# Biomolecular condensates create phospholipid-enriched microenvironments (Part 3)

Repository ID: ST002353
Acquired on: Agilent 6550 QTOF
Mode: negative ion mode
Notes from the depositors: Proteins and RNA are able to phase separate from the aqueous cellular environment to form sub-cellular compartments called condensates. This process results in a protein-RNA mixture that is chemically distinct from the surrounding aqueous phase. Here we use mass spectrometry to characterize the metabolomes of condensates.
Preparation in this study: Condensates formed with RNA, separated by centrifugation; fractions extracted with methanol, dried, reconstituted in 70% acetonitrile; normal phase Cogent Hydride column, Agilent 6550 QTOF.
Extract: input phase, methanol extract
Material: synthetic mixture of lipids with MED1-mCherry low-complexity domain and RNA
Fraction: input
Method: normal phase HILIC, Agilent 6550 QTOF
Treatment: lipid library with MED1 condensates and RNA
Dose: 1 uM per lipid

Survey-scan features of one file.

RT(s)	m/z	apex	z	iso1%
200	130.945	2.8e4	-	-
205	215.061	3.2e4	-	-
216	232.980	3.1e4	-	-
222	167.002	3.2e4	-	-
240	445.074	2.8e4	-	-
245	327.033	2.6e4	-	-
252	194.990	2.7e4	-	-
256	146.041	2.8e4	-	-
257	187.073	3.7e4	-	-
265	639.090	2.7e4	-	-
268	340.002	2.9e4	-	-
272	389.014	2.5e4	-	-
290	194.991	3.0e4	-	-
291	158.106	2.8e4	-	-
294	146.041	2.7e4	-	-
295	379.252	2.6e4	-	-
304	138.984	3.7e4	-	-
318	379.252	2.5e4	-	-
326	341.109	2.9e4	-	-
328	290.100	3.9e4	-	-
334	182.996	2.7e4	-	-
335	241.217	2.5e4	-	-
338	170.991	3.0e4	-	-
343	241.217	2.6e4	-	-
350	405.026	2.8e4	-	-
350	344.998	2.6e4	-	-
376	336.049	3.4e4	-	-
381	60.017	2.5e4	-	-
392	100.934	2.8e4	-	-
392	607.153	2.4e4	-	-
396	251.129	2.5e4	-	-
397	621.128	3.3e4	-	-
405	100.934	2.8e4	-	-
406	352.050	3.0e4	-	-
406	277.181	2.7e4	-	-
406	370.061	2.6e4	-	-
407	185.082	3.1e4	-	-
408	99.009	2.7e4	-	-
431	73.040	3.3e4	-	-
431	607.149	2.8e4	-	-
442	147.030	3.8e4	-	-
448	920.230	2.9e4	-	-
449	127.077	3.6e4	-	-
452	393.012	2.7e4	-	-
452	215.067	2.5e4	-	-
457	112.937	2.5e4	-	-
462	161.045	3.5e4	-	-
462	143.073	3.1e4	-	-
469	370.060	4.0e4	-	-
475	447.036	2.5e4	-	-
476	342.013	2.2e4	-	-
478	248.082	3.6e4	-	-
479	161.045	3.9e4	-	-
479	356.009	2.6e4	-	-
480	393.012	2.1e4	-	-
481	473.031	2.2e4	-	-
483	177.041	2.1e4	-	-
483	181.026	2.1e4	-	-
484	227.140	3.7e4	-	-
485	130.051	3.3e4	-	-
485	156.030	2.9e4	-	-
489	187.097	2.6e4	-	-
489	649.114	2.3e4	-	-
490	44.997	2.7e4	-	-
490	72.993	1.9e4	-	-
492	370.061	1.9e4	-	-
493	89.024	2.0e4	-	-
494	235.993	3.1e4	-	-
494	163.024	2.3e4	-	-
495	188.982	3.8e4	-	-
496	130.994	2.1e4	-	-
497	141.017	3.9e4	-	-
497	225.011	2.7e4	-	-
497	170.992	2.3e4	-	-
497	136.993	2.3e4	-	-
498	174.953	3.7e4	-	-
498	209.016	3.7e4	-	-
498	314.066	2.9e4	-	-
498	165.024	2.2e4	-	-
498	226.992	1.9e4	-	-
498	267.014	1.9e4	-	-
498	210.991	1.7e4	-	-
498	374.016	1.6e4	-	-
499	287.954	1.8e4	-	-
500	60.993	2.9e4	-	-
500	509.013	1.7e4	-	-
500	435.082	1.6e4	-	-
500	487.029	1.5e4	-	-
501	483.135	2.8e4	-	-
501	325.182	2.5e4	-	-
501	336.898	2.5e4	-	-
501	217.047	2.4e4	-	-
501	357.024	2.0e4	-	-
501	430.835	1.7e4	-	-
502	204.016	3.2e4	-	-
502	229.045	1.7e4	-	-
502	403.018	1.6e4	-	-
502	419.035	1.5e4	-	-
503	204.053	2.9e4	-	-
503	146.045	2.8e4	-	-
503	250.003	2.3e4	-	-
505	289.960	2.4e4	-	-
505	112.937	2.2e4	-	-
505	146.988	1.0e4	-	-
505	325.310	9.7e3	-	-
506	253.001	3.1e4	-	-
506	276.997	1.7e4	-	-
506	372.019	1.2e4	-	-
506	202.999	1.2e4	-	-
506	725.089	1.2e4	-	-
506	92.996	1.1e4	-	-
506	311.295	1.1e4	-	-
506	73.029	1.0e4	-	-
506	207.051	9.7e3	-	-
506	545.014	9.6e3	-	-
506	399.014	8.5e3	-	-
507	268.014	1.3e4	-	-
507	207.004	1.1e4	-	-
507	385.008	9.6e3	-	-
507	412.027	9.6e3	-	-
507	325.010	9.0e3	-	-
507	206.015	8.7e3	-	-
507	747.069	8.6e3	-	-
507	395.244	8.4e3	-	-
507	429.017	8.4e3	-	-
507	381.013	8.3e3	-	-
507	525.012	8.0e3	-	-
507	278.008	7.9e3	-	-
507	242.220	7.9e3	-	-
507	567.013	7.5e3	-	-
507	599.021	7.0e3	-	-
507	557.019	7.0e3	-	-
507	312.014	6.9e3	-	-
507	589.020	6.6e3	-	-
508	213.186	2.3e4	-	-
508	39.004	1.7e4	-	-
508	215.347	1.3e4	-	-
508	274.018	1.1e4	-	-
508	282.030	1.0e4	-	-
508	218.990	1.0e4	-	-
508	427.003	9.1e3	-	-
508	493.012	8.7e3	-	-
508	505.012	8.5e3	-	-
508	265.109	8.4e3	-	-
508	569.017	8.1e3	-	-
508	539.019	7.9e3	-	-
508	346.013	7.8e3	-	-
508	507.014	7.7e3	-	-
508	571.017	7.4e3	-	-
508	726.079	7.3e3	-	-
508	549.017	7.3e3	-	-
508	447.016	7.3e3	-	-
508	587.016	7.1e3	-	-
508	535.016	6.9e3	-	-
508	634.051	6.9e3	-	-
508	215.129	6.5e3	-	-
509	433.015	2.2e4	1	43
509	182.989	2.0e4	-	-
509	469.018	1.5e4	1	46
509	418.076	1.2e4	-	-
509	423.011	1.1e4	-	-
509	845.049	9.1e3	-	-
509	201.113	8.9e3	-	-
509	355.010	8.6e3	-	-
509	489.015	8.2e3	-	-
509	437.013	7.8e3	-	-
509	270.007	7.8e3	-	-
509	395.010	7.5e3	-	-
509	297.162	7.3e3	-	-
509	501.018	6.5e3	-	-
509	575.018	6.2e3	-	-
510	143.108	2.8e4	-	-
510	244.989	2.2e4	-	-
510	180.991	1.1e4	-	-
510	473.015	8.9e3	-	-
510	457.014	8.1e3	-	-
510	453.010	7.9e3	-	-
510	552.998	6.8e3	-	-
510	384.016	6.7e3	-	-
510	410.014	6.4e3	-	-
511	216.910	3.6e4	-	-
511	227.039	2.2e4	-	-
511	336.860	1.8e4	-	-
511	509.004	1.3e4	-	-
511	178.963	1.1e4	-	-
511	236.883	1.0e4	-	-
511	485.011	8.0e3	-	-
511	297.007	7.8e3	-	-
511	628.949	7.1e3	-	-
511	213.014	6.5e3	-	-
512	226.993	1.9e4	-	-
512	530.995	1.6e4	-	-
512	205.160	1.2e4	-	-
512	135.971	1.1e4	-	-
512	182.012	1.1e4	-	-
512	158.939	1.1e4	-	-
512	193.037	8.9e3	-	-
512	491.010	8.0e3	-	-
512	456.808	7.8e3	-	-
512	537.017	7.7e3	-	-
